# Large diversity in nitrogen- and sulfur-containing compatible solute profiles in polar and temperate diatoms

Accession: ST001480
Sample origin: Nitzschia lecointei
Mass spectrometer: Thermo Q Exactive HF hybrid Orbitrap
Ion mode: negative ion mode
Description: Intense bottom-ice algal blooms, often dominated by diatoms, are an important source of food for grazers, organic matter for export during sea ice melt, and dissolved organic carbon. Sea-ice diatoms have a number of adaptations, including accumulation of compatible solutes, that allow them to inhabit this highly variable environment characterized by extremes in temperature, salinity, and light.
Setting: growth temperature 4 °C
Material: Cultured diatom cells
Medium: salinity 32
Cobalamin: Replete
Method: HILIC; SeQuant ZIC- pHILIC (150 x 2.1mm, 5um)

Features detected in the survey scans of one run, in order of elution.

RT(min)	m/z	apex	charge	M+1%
20.80	131.082	1.3e5	-	-
20.80	121.028	1.3e5	-	-
20.83	108.019	6.4e5	-	-
20.83	65.997	6.3e5	-	-
20.83	110.035	5.7e5	-	-
20.83	97.040	5.3e5	-	-
20.83	99.019	5.0e5	-	-
20.83	111.055	4.5e5	-	-
20.83	60.979	3.5e5	-	-
20.83	69.008	3.4e5	-	-
20.83	76.003	3.3e5	-	-
20.83	61.027	2.6e5	-	-
20.83	84.008	1.9e5	-	-
20.83	161.082	1.9e5	-	-
20.83	151.062	1.7e5	-	-
20.83	100.003	1.7e5	-	-
20.83	104.024	1.7e5	-	-
20.83	158.046	1.6e5	-	-
20.83	102.055	1.5e5	-	-
20.83	176.046	1.1e5	-	-
20.85	138.030	2.6e5	-	-
20.85	76.987	1.8e5	-	-
20.85	72.008	1.4e5	-	-
20.85	119.060	1.3e5	-	-
20.87	166.054	1.5e5	-	-
20.87	88.003	1.2e5	-	-
20.87	122.024	1.0e5	-	-
20.88	214.080	1.9e5	-	-
20.88	95.979	1.1e5	-	-
20.90	227.448	2.1e5	-	-
20.90	164.082	1.0e5	-	-
20.90	156.056	8.1e4	-	-
20.91	180.958	3.6e5	-	-
20.91	60.979	2.7e5	-	-
20.91	114.935	1.1e5	-	-
20.95	60.869	6.6e5	-	-
20.95	172.976	3.0e5	-	-
20.98	191.057	1.7e5	-	-
20.98	205.073	1.5e5	-	-
20.98	162.959	1.1e5	-	-
20.99	272.924	1.7e5	-	-
20.99	135.030	1.2e5	-	-
21.01	89.023	1.5e5	-	-
21.02	61.017	7.1e5	-	-
21.02	60.947	4.0e5	-	-
21.02	190.974	1.9e5	-	-
21.02	101.035	1.3e5	-	-
21.04	166.054	1.0e5	-	-
21.06	121.040	5.7e5	-	-
21.06	146.071	3.6e5	-	-
21.06	133.040	3.4e5	-	-
21.06	61.027	3.3e5	-	-
21.06	201.078	2.9e5	-	-
21.06	216.089	2.7e5	-	-
21.06	128.034	1.8e5	-	-
21.06	184.062	1.8e5	-	-
21.06	204.089	1.5e5	-	-
21.06	149.035	1.3e5	-	-
21.06	122.967	1.3e5	-	-
21.06	165.078	1.2e5	-	-
21.06	135.019	8.2e4	-	-
21.07	121.028	1.5e5	-	-
21.07	176.932	1.4e5	-	-
21.09	94.992	1.6e5	-	-
21.10	140.965	3.5e5	-	-
21.10	135.944	9.5e4	-	-
21.13	76.990	2.4e5	-	-
21.15	173.083	2.1e5	-	-
21.15	227.446	2.0e5	-	-
21.15	79.029	1.6e5	-	-
21.17	159.067	5.7e5	-	-
21.17	171.067	4.7e5	-	-
21.17	93.008	4.3e5	-	-
21.17	186.078	3.8e5	-	-
21.17	144.056	3.4e5	-	-
21.17	69.008	3.3e5	-	-
21.17	201.078	2.3e5	-	-
21.17	96.056	2.1e5	-	-
21.17	165.078	1.5e5	-	-
21.18	60.957	3.1e5	-	-
21.18	75.993	2.5e5	-	-
21.18	110.024	1.5e5	-	-
21.18	100.003	1.3e5	-	-
21.18	200.057	1.2e5	-	-
21.18	101.060	1.2e5	-	-
21.20	283.265	1.8e5	-	-
21.20	143.107	1.3e5	-	-
21.22	108.039	1.9e5	-	-
21.22	84.008	1.4e5	-	-
21.22	184.062	1.4e5	-	-
21.22	330.210	1.1e5	-	-
21.22	126.030	9.4e4	-	-
21.22	148.952	6.9e4	-	-
21.23	216.089	2.3e5	-	-
21.23	98.035	1.7e5	-	-
21.25	157.015	6.6e5	-	-
21.26	61.027	3.0e5	-	-
21.26	133.984	1.4e5	-	-
21.28	61.004	2.8e5	-	-
21.28	134.981	1.4e5	-	-
21.31	61.017	4.1e5	-	-
21.31	61.005	2.3e5	-	-
21.31	72.008	1.6e5	-	-
21.34	148.961	3.9e5	-	-
21.34	61.005	2.8e5	-	-
21.34	238.949	2.3e5	-	-
21.36	61.115	7.0e5	-	-
21.36	60.869	5.9e5	-	-
21.36	60.967	5.9e5	-	-
21.36	272.924	1.5e5	-	-
21.36	135.019	1.0e5	-	-
21.37	214.081	2.2e5	-	-
21.39	132.983	4.3e5	-	-
21.39	204.089	1.3e5	-	-
21.39	190.974	1.2e5	-	-
21.39	228.070	8.2e4	-	-
21.41	135.067	1.2e5	-	-
21.41	87.044	1.2e5	-	-
21.42	185.083	1.9e5	-	-
21.42	196.062	1.4e5	-	-
21.42	210.078	1.3e5	-	-
21.42	169.051	9.5e4	-	-
21.44	246.930	2.5e5	-	-
21.44	165.019	1.3e5	-	-
21.45	214.080	2.0e5	-	-
21.47	118.941	1.1e5	-	-
21.48	171.012	1.7e5	-	-
21.48	115.075	1.7e5	-	-
21.50	156.942	3.3e5	-	-
21.50	183.067	1.1e5	-	-
21.52	130.040	7.2e5	-	-
21.52	150.066	6.8e5	-	-
21.52	175.062	6.1e5	-	-
21.52	107.043	5.2e5	-	-
21.52	162.067	4.8e5	-	-
21.52	189.078	4.4e5	-	-
21.52	202.073	4.3e5	-	-
21.52	138.066	4.0e5	-	-
21.52	177.078	3.7e5	-	-
21.52	134.071	2.8e5	-	-
21.52	173.083	2.2e5	-	-
21.52	160.062	1.3e5	-	-
21.52	162.078	9.6e4	-	-
21.53	123.055	6.6e5	-	-
21.53	111.055	6.3e5	-	-
21.53	133.051	5.0e5	-	-
21.53	160.051	4.8e5	-	-
21.53	205.073	3.0e5	-	-
21.53	180.077	2.0e5	-	-
21.53	218.068	1.9e5	-	-
21.53	174.067	1.9e5	-	-
21.53	165.078	1.4e5	-	-
21.53	164.057	1.3e5	-	-
21.53	207.089	1.2e5	-	-
21.55	133.040	6.9e5	-	-
21.55	158.035	4.3e5	-	-
21.55	187.062	4.1e5	-	-
21.55	173.046	3.8e5	-	-
21.55	203.057	3.4e5	-	-
21.55	190.062	3.0e5	-	-
21.55	147.019	2.4e5	-	-
21.55	92.013	2.3e5	-	-
21.55	188.057	2.2e5	-	-
21.55	188.046	2.2e5	-	-
21.55	143.035	2.0e5	-	-
21.55	230.068	1.9e5	-	-
21.55	232.084	1.8e5	-	-
21.55	217.073	1.7e5	-	-
21.55	163.051	1.7e5	-	-
21.55	248.079	1.7e5	-	-
21.55	196.072	1.7e5	-	-
21.55	172.051	1.6e5	-	-
21.55	200.057	1.6e5	-	-
21.55	185.046	1.6e5	-	-
21.55	142.040	1.5e5	-	-
21.55	233.068	1.4e5	-	-
21.55	155.036	1.3e5	-	-
21.55	161.035	1.2e5	-	-
21.55	215.057	1.2e5	-	-
21.55	178.073	1.2e5	-	-
21.55	247.084	1.0e5	-	-
21.55	122.011	9.3e4	-	-
21.55	239.079	9.2e4	-	-
21.56	115.029	1.3e5	-	-
21.56	204.041	9.8e4	-	-
